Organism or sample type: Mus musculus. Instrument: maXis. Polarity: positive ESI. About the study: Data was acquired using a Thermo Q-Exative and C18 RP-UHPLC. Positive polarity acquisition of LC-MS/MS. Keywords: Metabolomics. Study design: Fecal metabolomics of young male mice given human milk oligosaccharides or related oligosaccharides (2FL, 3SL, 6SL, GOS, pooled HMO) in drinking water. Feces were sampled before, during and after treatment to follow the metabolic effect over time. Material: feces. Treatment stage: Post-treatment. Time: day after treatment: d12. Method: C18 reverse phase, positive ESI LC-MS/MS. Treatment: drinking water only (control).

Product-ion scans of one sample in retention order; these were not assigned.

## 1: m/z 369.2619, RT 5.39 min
111.049=10.4
119.090=10.4
123.121=15.2
131.087=13.8
133.100=14.1
147.121=12.0
189.130=12.6
194.090=11.2
367.241=13.3
369.259=100.0

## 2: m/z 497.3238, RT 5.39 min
119.087=7.0
149.094=5.8
225.113=5.4
329.206=8.8
357.205=5.3
397.278=5.8
413.269=7.3
479.314=5.8
495.297=5.8
497.324=100.0

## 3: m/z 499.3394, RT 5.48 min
107.048=2.5
123.044=2.6
209.116=7.0
314.214=2.6
337.263=2.3
351.157=2.9
413.258=2.9
481.322=2.4
497.322=14.7
499.340=100.0

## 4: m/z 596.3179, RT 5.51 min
146.060=15.0
162.056=100.0
163.059=6.8
190.051=45.0
208.061=49.1
209.064=5.2
335.237=3.6
337.252=4.8
353.248=6.7
457.257=7.5

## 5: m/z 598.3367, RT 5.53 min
146.060=22.6
162.056=100.0
163.059=14.2
190.050=36.4
191.054=8.7
208.062=48.1
209.063=6.9
337.254=5.8
353.250=5.5
457.252=8.9

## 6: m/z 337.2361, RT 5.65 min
139.011=8.1
139.114=7.7
170.115=6.7
221.086=8.0
229.069=8.1
231.091=7.0
256.047=8.6
317.179=10.5
335.190=11.4
337.234=100.0

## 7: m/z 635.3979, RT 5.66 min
246.038=1.1
246.081=0.5
353.200=0.6
505.333=0.7
563.375=23.7
564.379=7.9
565.380=1.9
633.304=0.7
635.398=100.0

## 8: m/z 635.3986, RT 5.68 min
505.333=0.9
563.376=32.9
564.378=8.6
565.379=1.6
635.398=100.0

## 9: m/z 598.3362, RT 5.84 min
146.060=6.4
162.055=100.0
163.058=11.4
190.050=45.8
191.054=6.6
208.061=59.9
209.065=6.9
245.153=4.8
355.262=42.3
356.264=11.9

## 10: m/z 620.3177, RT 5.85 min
230.043=100.0
231.045=16.6
393.968=5.2
413.265=24.9
414.268=10.2
455.989=4.2
477.985=6.5
540.007=15.2
558.015=3.9
620.319=71.0

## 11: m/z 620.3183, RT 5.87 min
230.043=100.0
231.045=16.4
393.969=5.7
413.265=24.5
414.269=4.9
475.995=4.8
477.988=5.0
540.007=14.4
558.018=5.2
620.318=55.9

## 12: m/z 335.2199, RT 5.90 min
149.134=20.1
150.011=16.0
151.076=17.6
161.128=15.8
264.016=27.5
269.102=18.3
274.153=16.3
279.109=14.6
333.206=28.1
335.221=100.0

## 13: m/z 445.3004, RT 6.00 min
85.029=6.4
135.081=8.0
135.119=6.4
145.103=9.2
153.097=10.9
175.111=10.6
191.104=8.7
203.144=6.4
306.276=10.1
445.301=100.0

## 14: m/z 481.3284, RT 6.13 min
149.100=4.1
306.280=13.1
307.286=5.5
313.215=5.9
397.271=8.7
435.248=5.0
437.265=9.6
438.269=4.6
443.276=6.1
481.328=100.0

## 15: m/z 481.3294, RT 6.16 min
107.047=7.1
121.103=8.0
140.068=7.1
306.282=10.7
313.213=8.7
397.274=11.9
435.247=11.5
437.264=18.3
438.262=7.1
481.329=100.0

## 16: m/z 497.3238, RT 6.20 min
135.119=5.1
146.105=5.0
184.074=9.4
343.178=5.3
355.266=7.9
461.291=19.8
479.303=7.3
495.304=5.6
495.340=6.3
497.322=100.0

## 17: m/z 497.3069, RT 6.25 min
103.055=21.6
357.279=30.1
429.233=23.2
431.255=20.9
461.283=43.7
461.299=30.1
461.791=34.9
479.311=26.7
495.309=37.0
497.313=100.0

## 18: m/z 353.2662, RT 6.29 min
91.055=14.0
123.114=18.3
147.119=15.6
181.088=13.2
185.131=16.1
213.163=23.3
214.912=15.0
230.035=12.5
259.099=13.3
353.266=100.0

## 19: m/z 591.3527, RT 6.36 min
188.142=83.4
189.146=34.2
205.095=16.0
222.128=100.0
223.133=25.7
229.156=14.4
335.212=96.2
336.214=22.3
363.206=74.4
364.214=19.5

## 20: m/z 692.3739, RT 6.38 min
199.180=15.4
287.200=15.8
344.261=14.7
373.156=14.5
409.060=15.4
467.320=18.4
606.400=23.0
606.897=27.9
655.403=17.8
692.367=100.0

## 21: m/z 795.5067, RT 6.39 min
421.166=12.7
445.153=12.5
454.257=13.5
523.356=15.6
579.763=11.5
595.172=11.9
664.426=16.3
682.428=14.5
779.502=18.1
795.510=100.0

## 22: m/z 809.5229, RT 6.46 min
237.144=2.2
417.742=2.3
428.282=2.4
517.333=2.8
519.777=2.3
543.454=2.4
737.499=9.4
737.587=2.6
738.513=5.3
809.523=100.0

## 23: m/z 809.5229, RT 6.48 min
281.249=0.9
300.156=0.9
332.227=0.9
335.217=0.9
481.292=1.2
531.348=0.9
653.236=1.0
737.503=7.0
738.501=2.9
809.523=100.0

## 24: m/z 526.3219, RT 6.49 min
131.077=10.1
175.161=9.3
228.152=8.9
266.158=8.8
385.253=10.6
490.310=36.1
490.812=39.2
491.314=9.1
491.818=10.4
526.322=100.0

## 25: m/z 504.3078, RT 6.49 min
105.069=13.9
117.087=15.6
177.055=13.8
182.087=13.6
184.077=13.7
349.195=14.8
468.297=40.0
468.800=28.0
501.350=27.9
504.308=100.0

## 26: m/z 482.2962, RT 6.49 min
95.090=14.3
308.295=20.7
335.191=19.6
351.245=17.9
353.202=28.7
354.200=15.4
385.229=20.2
446.284=26.2
446.788=21.7
482.297=100.0

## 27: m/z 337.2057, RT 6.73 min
121.104=20.4
131.006=13.5
159.013=11.9
199.076=12.7
223.132=14.0
239.097=16.5
255.093=12.0
319.194=26.7
331.213=15.5
337.206=100.0

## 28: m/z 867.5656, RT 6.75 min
138.059=1.3
201.162=1.6
265.222=1.3
329.055=1.2
426.056=1.3
465.293=2.1
795.541=4.8
796.548=2.5
865.519=2.6
867.565=100.0

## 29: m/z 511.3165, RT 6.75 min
97.080=6.8
109.031=8.2
133.087=9.8
184.121=6.7
201.104=7.7
331.194=7.2
337.201=7.7
475.308=11.1
475.809=21.3
511.313=100.0

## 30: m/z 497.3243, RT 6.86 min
120.993=9.4
123.046=9.1
184.074=15.3
192.106=9.0
198.997=10.1
345.198=11.8
385.713=8.9
491.837=13.4
495.311=12.4
497.324=100.0

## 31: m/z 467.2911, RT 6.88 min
137.100=13.5
147.048=14.2
166.081=14.1
185.127=13.7
277.121=14.2
358.694=15.7
395.188=16.2
422.174=15.3
465.296=19.6
467.291=100.0

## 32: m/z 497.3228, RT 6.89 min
99.084=8.1
107.088=8.1
117.069=12.3
126.037=8.5
171.060=8.2
277.220=9.1
365.131=8.9
433.260=9.4
495.313=8.9
497.324=100.0

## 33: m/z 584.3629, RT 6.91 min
181.018=4.4
259.141=4.8
283.173=4.6
400.262=4.7
519.329=5.5
548.351=33.6
548.853=20.2
549.356=6.4
549.850=7.1
584.363=100.0

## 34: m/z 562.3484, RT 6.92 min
117.089=9.0
131.072=9.6
223.120=7.4
230.116=7.5
335.122=8.1
526.339=59.3
526.840=38.7
527.344=19.9
527.844=8.4
562.350=100.0

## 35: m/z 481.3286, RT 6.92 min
107.087=9.5
165.096=11.7
173.044=8.5
240.080=9.5
281.079=8.6
342.187=9.2
370.878=8.8
479.236=11.6
479.331=12.5
481.324=100.0

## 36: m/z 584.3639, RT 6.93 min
129.106=5.4
230.117=6.1
231.128=7.1
281.073=4.8
317.181=6.5
345.184=4.8
548.355=47.3
548.853=14.0
549.359=8.5
584.363=100.0

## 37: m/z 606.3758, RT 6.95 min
133.097=16.1
275.198=9.5
301.138=15.8
309.182=11.0
327.228=17.8
570.368=33.3
570.870=38.2
571.360=12.8
571.872=11.2
606.378=100.0

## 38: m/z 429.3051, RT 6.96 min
95.091=1.7
107.087=2.7
182.104=1.6
200.859=1.6
253.199=2.5
271.204=3.2
295.148=1.7
395.304=1.7
427.293=2.9
429.305=100.0

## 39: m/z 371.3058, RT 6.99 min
95.088=70.1
107.089=64.8
119.088=99.9
121.105=95.3
133.105=78.2
135.121=71.8
147.121=100.0
159.123=60.2
215.187=69.6
371.306=74.9

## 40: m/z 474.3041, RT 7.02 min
223.130=10.1
279.061=8.5
297.069=18.3
355.122=7.8
430.301=8.5
431.324=7.5
438.293=44.0
438.792=36.3
439.286=9.5
474.302=100.0

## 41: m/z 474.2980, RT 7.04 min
119.084=7.9
230.114=11.1
251.083=8.7
279.054=8.4
301.147=9.2
322.850=7.8
426.836=8.3
438.286=37.3
438.786=28.1
474.298=100.0

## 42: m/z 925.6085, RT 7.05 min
301.141=23.1
302.144=9.9
427.281=3.9
628.259=3.0
664.499=2.9
853.592=4.4
854.583=4.7
922.016=5.7
923.012=3.7
925.608=100.0

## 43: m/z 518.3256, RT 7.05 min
96.084=7.0
296.055=6.9
335.126=7.7
368.238=6.9
371.202=10.0
433.264=8.6
489.309=8.8
489.344=6.9
489.811=14.7
518.323=100.0

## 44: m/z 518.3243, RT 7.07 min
133.085=12.9
151.080=8.2
302.853=9.9
317.152=8.3
356.124=8.8
376.258=14.2
462.793=8.8
477.444=8.8
482.306=14.9
518.326=100.0

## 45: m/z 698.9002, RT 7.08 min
90.985=8.2
158.963=13.0
288.915=8.7
490.903=8.3
612.389=16.7
652.028=8.4
695.894=12.6
696.392=16.0
696.882=11.9
698.899=100.0

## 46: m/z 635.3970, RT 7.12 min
157.096=7.6
252.143=6.8
353.197=5.9
375.201=11.7
599.386=44.1
599.887=42.3
600.395=12.5
600.889=13.8
633.368=6.8
635.399=100.0

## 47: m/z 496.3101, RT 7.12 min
120.098=9.5
301.139=9.4
321.207=10.7
339.222=23.7
357.196=9.9
383.207=10.0
431.253=19.1
456.825=9.3
467.317=11.9
496.311=100.0

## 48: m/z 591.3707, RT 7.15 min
95.086=11.2
131.067=10.4
132.073=9.8
171.099=8.2
301.136=9.3
555.360=34.3
555.863=56.2
556.362=29.8
556.859=9.6
591.371=100.0

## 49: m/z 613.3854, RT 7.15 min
131.071=9.1
139.034=7.0
289.166=6.6
331.231=6.6
335.128=7.6
390.189=6.5
577.375=81.4
577.874=36.2
578.380=11.0
613.384=100.0

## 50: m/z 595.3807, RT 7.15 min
301.144=5.4
319.226=4.5
323.252=4.6
556.364=6.0
562.346=5.9
562.863=5.7
591.871=9.0
592.375=6.6
592.877=12.0
595.382=100.0

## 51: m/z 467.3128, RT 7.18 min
317.245=10.5
318.246=5.7
321.214=3.3
339.222=10.4
357.232=9.9
375.240=3.5
429.297=3.0
464.307=6.2
465.307=4.2
467.314=100.0

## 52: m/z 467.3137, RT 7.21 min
106.068=9.1
291.106=7.1
318.244=11.5
339.220=12.6
343.262=7.1
357.232=9.4
429.295=8.6
464.317=12.0
465.303=9.7
467.311=100.0

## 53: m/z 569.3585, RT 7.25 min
233.176=4.7
301.142=5.2
372.197=3.4
419.223=4.0
513.279=3.2
533.350=10.7
533.838=3.5
540.352=5.7
540.862=4.7
569.359=100.0

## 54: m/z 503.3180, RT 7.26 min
192.051=7.5
201.094=8.5
202.097=13.4
385.222=7.5
467.308=90.0
467.809=31.0
467.878=10.4
468.313=12.2
501.352=8.6
503.318=100.0

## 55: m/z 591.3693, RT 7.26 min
87.045=4.5
321.234=5.3
339.227=6.1
357.239=4.5
455.339=8.4
456.336=5.0
555.364=4.9
562.373=5.8
570.353=5.5
591.370=100.0

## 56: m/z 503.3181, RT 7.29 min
123.009=7.8
159.116=9.3
172.078=8.1
181.085=7.4
311.149=8.3
319.185=10.7
467.308=44.3
467.804=45.1
501.333=8.1
503.317=100.0

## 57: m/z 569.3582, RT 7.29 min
291.227=5.8
301.144=9.6
303.145=6.6
322.861=6.2
345.236=6.0
502.813=5.2
533.343=9.5
540.351=19.1
540.856=8.0
569.359=100.0

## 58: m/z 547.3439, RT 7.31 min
165.086=3.8
170.042=3.9
187.154=4.3
343.224=4.1
345.242=3.8
487.324=5.5
511.332=7.8
511.822=5.5
518.333=5.7
547.343=100.0

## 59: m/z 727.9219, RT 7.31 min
210.049=11.9
273.081=9.5
405.168=10.2
406.170=17.1
694.437=10.6
724.909=15.1
724.957=9.8
725.417=23.8
726.409=13.5
727.925=100.0

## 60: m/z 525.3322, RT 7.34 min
99.080=6.1
117.052=6.0
184.071=8.1
342.147=6.2
389.210=6.5
481.369=8.7
482.368=13.0
483.367=11.0
496.334=12.9
525.333=100.0

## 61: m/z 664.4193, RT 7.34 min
131.072=9.0
346.281=6.6
383.207=8.1
429.283=6.7
476.297=6.2
628.404=27.1
628.909=27.5
629.403=24.6
629.921=6.0
664.418=100.0

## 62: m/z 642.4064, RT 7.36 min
319.226=9.6
321.239=17.7
341.221=7.1
346.270=14.3
357.230=12.6
606.394=40.9
606.893=43.3
607.400=15.0
640.423=11.6
642.403=100.0

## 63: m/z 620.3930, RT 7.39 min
297.237=18.0
321.239=23.9
477.989=19.7
540.002=46.5
558.017=22.8
584.384=48.7
584.884=30.2
585.381=24.0
602.414=14.5
620.391=100.0

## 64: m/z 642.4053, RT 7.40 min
195.105=6.7
321.243=6.9
346.268=16.8
370.870=7.4
528.337=6.8
606.393=20.8
606.895=13.5
607.401=9.4
639.407=11.8
642.404=100.0

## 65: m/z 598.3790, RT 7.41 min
190.054=8.5
299.255=12.1
311.256=7.7
313.210=9.8
373.214=9.1
536.367=8.7
562.372=27.0
562.863=28.0
563.369=16.1
598.379=100.0

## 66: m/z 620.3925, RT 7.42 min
321.235=9.7
331.947=14.8
351.961=15.4
413.974=14.5
455.988=14.2
477.992=16.9
540.005=51.1
558.014=16.1
584.381=30.1
620.393=100.0

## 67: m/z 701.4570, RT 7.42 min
117.090=6.1
131.072=5.8
166.089=4.8
224.060=8.1
226.949=6.4
545.377=4.6
612.417=8.1
697.921=5.9
698.449=5.5
701.455=100.0

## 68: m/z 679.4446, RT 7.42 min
89.055=3.0
117.091=4.4
340.051=2.8
462.066=3.1
488.808=3.0
539.301=2.8
571.891=3.1
675.903=3.9
677.442=10.3
679.439=100.0

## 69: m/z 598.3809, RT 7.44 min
99.080=4.6
175.132=6.1
310.235=8.2
333.234=5.3
536.378=5.9
562.366=12.7
562.867=6.0
563.365=5.5
569.875=5.9
598.382=100.0

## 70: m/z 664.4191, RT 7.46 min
129.105=6.6
327.176=9.8
336.171=8.2
355.216=7.9
549.314=7.5
628.370=12.7
628.422=7.2
629.399=10.4
662.397=32.1
664.417=100.0

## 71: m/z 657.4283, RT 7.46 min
102.063=4.7
126.023=4.6
134.102=4.4
300.288=5.0
345.223=5.6
346.285=4.6
354.086=4.4
364.073=4.4
393.735=4.8
657.428=100.0

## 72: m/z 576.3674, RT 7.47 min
289.166=3.7
291.218=3.4
301.135=7.6
322.269=4.9
322.874=3.7
342.877=5.1
536.935=3.6
540.357=7.8
540.860=3.8
576.365=100.0

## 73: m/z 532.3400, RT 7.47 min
194.115=7.6
209.080=5.2
306.245=5.9
496.328=57.2
496.828=45.2
497.328=8.4
497.847=7.8
498.322=6.2
530.355=6.0
532.340=100.0

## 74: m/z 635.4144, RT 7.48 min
117.091=11.0
327.230=14.1
333.238=21.6
334.243=6.0
375.245=6.7
431.910=6.5
546.262=7.8
631.884=8.1
632.404=10.6
635.416=100.0

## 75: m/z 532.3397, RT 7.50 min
174.092=8.6
201.101=5.5
331.225=5.5
394.260=6.8
467.307=6.0
496.328=67.8
496.832=29.7
497.335=16.8
497.829=8.1
532.338=100.0

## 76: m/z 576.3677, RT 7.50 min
175.130=3.2
235.211=3.6
301.143=3.8
333.239=5.6
433.230=4.3
547.360=6.8
547.869=4.8
548.367=4.2
549.325=3.6
576.365=100.0

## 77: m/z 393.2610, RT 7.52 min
107.084=11.5
122.102=11.3
179.055=12.5
215.152=13.8
301.985=12.0
325.718=12.5
335.190=15.3
353.200=12.2
354.206=15.8
393.262=100.0

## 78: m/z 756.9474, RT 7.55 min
342.074=10.7
424.148=14.9
517.234=10.9
734.994=10.9
753.487=11.5
753.938=12.9
754.071=15.0
754.443=12.6
754.519=10.5
756.942=100.0

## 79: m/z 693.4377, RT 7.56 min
131.067=16.3
217.048=12.0
233.176=15.1
373.233=10.6
629.395=14.1
657.424=24.6
657.488=10.9
657.934=19.3
658.447=17.3
693.435=100.0

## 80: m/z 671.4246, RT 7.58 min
131.068=14.6
279.242=8.5
291.917=7.8
307.102=7.8
635.417=34.3
635.915=34.3
636.415=23.6
668.402=21.2
669.408=8.3
671.425=100.0

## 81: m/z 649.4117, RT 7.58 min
83.061=5.7
131.070=8.9
259.094=4.8
350.668=5.0
613.399=26.8
613.900=29.1
614.404=9.8
614.906=7.4
646.890=4.6
649.417=100.0

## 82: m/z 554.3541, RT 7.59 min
159.146=4.7
170.034=4.2
223.130=4.2
345.882=4.5
350.884=4.5
400.223=4.0
447.252=4.7
525.348=18.5
551.344=9.4
554.351=100.0

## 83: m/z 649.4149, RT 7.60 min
131.071=7.1
133.990=6.1
333.241=7.3
337.105=7.1
613.401=27.6
613.906=16.4
614.401=9.2
615.417=6.7
647.434=7.8
649.411=100.0

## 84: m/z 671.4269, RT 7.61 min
117.092=6.1
158.963=7.5
363.195=7.3
635.420=7.3
635.468=8.5
635.914=12.1
636.410=5.9
642.414=8.7
669.417=7.2
671.424=100.0

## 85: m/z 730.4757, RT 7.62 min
117.093=5.6
385.232=3.6
568.347=3.8
641.432=5.5
726.937=3.6
727.452=3.9
727.509=5.2
728.522=5.4
728.919=4.0
730.477=100.0

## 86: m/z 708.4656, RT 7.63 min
133.087=3.5
239.186=3.0
356.269=3.0
358.277=2.9
383.157=2.9
627.387=2.7
704.919=3.6
705.963=2.9
706.529=2.9
708.462=100.0

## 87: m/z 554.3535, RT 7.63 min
175.132=7.1
177.140=9.2
239.081=7.1
301.139=7.6
516.836=9.8
519.345=7.4
525.346=8.5
528.192=6.5
533.334=6.5
554.352=100.0

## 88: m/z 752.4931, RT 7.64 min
175.133=28.7
210.049=21.4
255.157=21.1
380.132=28.2
438.175=42.3
496.221=33.8
632.945=24.4
686.951=20.9
749.931=27.2
752.490=100.0

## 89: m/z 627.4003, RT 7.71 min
115.074=2.0
301.140=3.1
331.215=2.5
345.242=1.9
591.383=1.9
598.406=2.9
598.895=2.6
624.385=2.1
625.721=2.1
627.401=100.0

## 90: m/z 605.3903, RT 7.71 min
95.048=2.8
117.093=4.0
216.095=2.8
233.176=2.7
317.167=3.9
331.227=4.6
569.388=3.5
576.382=4.7
576.884=3.5
605.387=100.0

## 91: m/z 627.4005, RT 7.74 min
115.075=3.4
301.140=7.4
348.288=5.7
419.227=3.3
591.386=3.6
598.403=3.1
598.903=4.4
611.421=4.1
624.379=3.7
627.400=100.0

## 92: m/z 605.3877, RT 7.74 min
87.044=2.7
331.218=4.3
335.259=3.8
375.204=2.8
547.289=2.7
547.347=2.7
548.017=4.1
576.389=4.4
576.883=3.2
605.387=100.0

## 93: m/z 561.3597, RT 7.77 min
87.048=23.9
173.070=23.9
243.996=24.2
335.259=27.5
485.093=26.6
525.351=83.7
525.850=87.3
558.686=29.9
558.720=23.9
561.359=100.0

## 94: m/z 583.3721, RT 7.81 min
128.957=3.8
301.138=6.2
307.226=4.3
389.254=5.7
487.293=3.9
554.375=5.9
554.676=3.5
554.874=6.7
558.991=5.4
583.375=100.0

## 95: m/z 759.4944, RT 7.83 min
278.904=3.5
331.211=4.0
371.236=3.5
618.426=4.0
664.430=4.5
670.953=3.6
717.434=3.4
756.468=6.1
756.948=9.1
759.495=100.0

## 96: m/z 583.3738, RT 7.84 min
115.079=5.8
223.132=6.9
301.137=8.3
302.151=5.6
505.336=7.2
554.372=14.0
554.957=5.7
555.393=5.8
561.010=7.2
583.373=100.0

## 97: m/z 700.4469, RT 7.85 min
117.090=4.3
333.150=3.2
373.230=4.8
595.351=2.9
623.383=3.0
664.934=5.0
671.447=4.0
671.941=7.9
681.407=2.9
700.446=100.0

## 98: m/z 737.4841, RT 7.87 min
86.092=6.2
116.070=4.3
117.091=5.6
133.083=2.8
195.108=2.8
206.130=3.1
328.681=3.0
459.357=5.5
523.302=3.9
737.484=100.0

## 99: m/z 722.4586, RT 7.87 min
103.039=3.2
117.091=6.7
175.136=6.9
186.125=3.3
205.164=3.4
373.235=5.8
686.460=3.9
693.468=8.3
693.959=4.7
722.460=100.0

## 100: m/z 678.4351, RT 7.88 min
103.038=3.2
108.086=6.0
117.090=3.4
175.135=3.1
289.156=2.7
351.251=3.8
389.212=2.5
649.428=4.4
649.934=3.2
678.435=100.0
